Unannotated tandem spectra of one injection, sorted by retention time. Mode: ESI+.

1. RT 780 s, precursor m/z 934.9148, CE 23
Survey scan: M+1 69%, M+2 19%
strong (>30%): 102.128
medium (5-30%): 202.078
weak (<5%): 103.131

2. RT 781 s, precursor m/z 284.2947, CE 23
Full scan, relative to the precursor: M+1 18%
strong (>30%): 284.295
weak (<5%): 202.078

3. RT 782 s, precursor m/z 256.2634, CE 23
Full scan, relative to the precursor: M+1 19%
strong (>30%): 256.263

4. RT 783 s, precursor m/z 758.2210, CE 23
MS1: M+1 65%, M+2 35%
strong (>30%): 281.051 299.062 355.070 359.028 415.036 429.089 503.107
medium (5-30%): 149.045 184.074 221.084 239.095 295.103 341.019 758.224

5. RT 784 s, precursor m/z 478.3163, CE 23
strong (>30%): 53.060 56.913 71.885 79.020 115.131 135.017 228.964 301.832 310.035 358.728

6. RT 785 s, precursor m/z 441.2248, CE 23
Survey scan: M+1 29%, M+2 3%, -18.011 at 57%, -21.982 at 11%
strong (>30%): 441.224
weak (<5%): 228.966

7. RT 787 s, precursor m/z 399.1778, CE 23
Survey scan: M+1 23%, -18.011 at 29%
strong (>30%): 399.178
weak (<5%): 116.107 134.117 380.352

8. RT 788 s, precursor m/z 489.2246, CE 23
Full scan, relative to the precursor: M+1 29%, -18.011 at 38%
strong (>30%): 489.225
weak (<5%): 228.970 377.188 385.742 399.812 400.984 433.250

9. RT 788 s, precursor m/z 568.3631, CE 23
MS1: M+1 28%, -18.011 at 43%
strong (>30%): 302.951 483.273
medium (5-30%): 85.081 165.029 273.959 365.731 445.945 518.186

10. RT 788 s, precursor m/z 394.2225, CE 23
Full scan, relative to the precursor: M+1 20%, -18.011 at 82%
strong (>30%): 54.853 60.427 166.223 176.587 228.966

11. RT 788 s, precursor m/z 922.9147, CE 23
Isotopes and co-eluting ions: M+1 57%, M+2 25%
strong (>30%): 102.128
weak (<5%): 196.887 202.089 228.967 279.879 340.389 373.968 743.207 832.196 849.849

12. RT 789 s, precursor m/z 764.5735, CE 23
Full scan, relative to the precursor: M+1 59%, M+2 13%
strong (>30%): 102.128
medium (5-30%): 202.089 228.964 575.502 607.390 663.453
weak (<5%): 85.101 88.959 141.836 202.149 253.860 331.651 551.327 619.588

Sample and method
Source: Homo sapiens
Instrument: Thermo Orbitrap Exploris 240
Study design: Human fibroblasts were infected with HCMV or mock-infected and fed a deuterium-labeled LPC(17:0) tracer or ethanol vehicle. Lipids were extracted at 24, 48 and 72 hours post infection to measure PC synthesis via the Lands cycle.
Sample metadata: time: 72 hours post infection; treatment: mock infection; strain: HFF-hTERT fibroblasts; material: cultured fibroblast cells
Dataset: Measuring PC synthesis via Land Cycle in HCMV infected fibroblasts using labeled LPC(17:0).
